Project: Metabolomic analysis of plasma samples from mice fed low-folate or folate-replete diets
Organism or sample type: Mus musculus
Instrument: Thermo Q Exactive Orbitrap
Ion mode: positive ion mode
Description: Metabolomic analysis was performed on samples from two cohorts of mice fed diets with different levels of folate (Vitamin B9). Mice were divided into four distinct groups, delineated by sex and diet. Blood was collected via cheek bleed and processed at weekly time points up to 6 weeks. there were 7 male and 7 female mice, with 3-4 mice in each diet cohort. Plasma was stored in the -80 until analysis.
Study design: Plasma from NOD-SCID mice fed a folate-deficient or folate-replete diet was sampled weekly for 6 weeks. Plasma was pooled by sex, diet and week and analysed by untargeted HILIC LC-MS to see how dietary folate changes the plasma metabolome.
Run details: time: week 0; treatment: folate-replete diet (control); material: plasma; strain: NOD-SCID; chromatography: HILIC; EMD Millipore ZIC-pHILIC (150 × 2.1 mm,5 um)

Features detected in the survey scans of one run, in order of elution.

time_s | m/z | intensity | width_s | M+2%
337 | 336.193 | 9.0e4 | 15 | -
338 | 186.185 | 1.7e5 | 25 | -
338 | 314.207 | 1.3e5 | 8 | -
338 | 146.118 | 1.2e5 | 16 | -
338 | 258.108 | 1.2e5 | 25 | -
338 | 152.949 | 1.1e5 | 15 | -
338 | 261.121 | 1.1e5 | 37 | -
338 | 462.146 | 9.3e4 | 25 | -
339 | 76.076 | 1.0e6 | 5 | -
339 | 231.074 | 3.7e5 | 15 | -
339 | 275.196 | 3.1e5 | 8 | -
339 | 217.097 | 3.1e5 | 17 | -
339 | 508.132 | 1.6e5 | 15 | -
339 | 759.270 | 1.2e5 | 13 | -
339 | 170.118 | 8.4e4 | 33 | -
340 | 144.056 | 5.1e5 | 9 | -
340 | 144.147 | 4.6e5 | 13 | -
340 | 84.080 | 2.6e5 | 7 | -
340 | 144.111 | 2.3e5 | 19 | -
340 | 223.033 | 2.0e5 | 9 | -
340 | 320.045 | 2.0e5 | 13 | -
340 | 627.533 | 9.8e4 | 18 | -
340 | 144.115 | 9.7e4 | 14 | -
341 | 514.312 | 6.2e5 | 23 | -
341 | 321.042 | 5.3e5 | 16 | -
341 | 399.019 | 4.0e5 | 17 | -
341 | 136.022 | 1.8e5 | 78 | -
341 | 144.121 | 1.3e5 | 19 | -
341 | 174.055 | 1.1e5 | 10 | -
341 | 132.085 | 9.8e4 | 13 | -
341 | 523.107 | 8.9e4 | 12 | -
341 | 239.149 | 8.7e4 | 20 | -
342 | 217.068 | 9.5e5 | 23 | -
342 | 221.035 | 4.4e5 | 13 | -
342 | 132.141 | 4.2e5 | 16 | -
342 | 294.154 | 3.9e5 | 39 | -
342 | 146.060 | 2.7e5 | 16 | -
342 | 237.048 | 1.7e5 | 14 | -
342 | 120.044 | 1.2e5 | 13 | -
342 | 141.123 | 1.2e5 | 12 | -
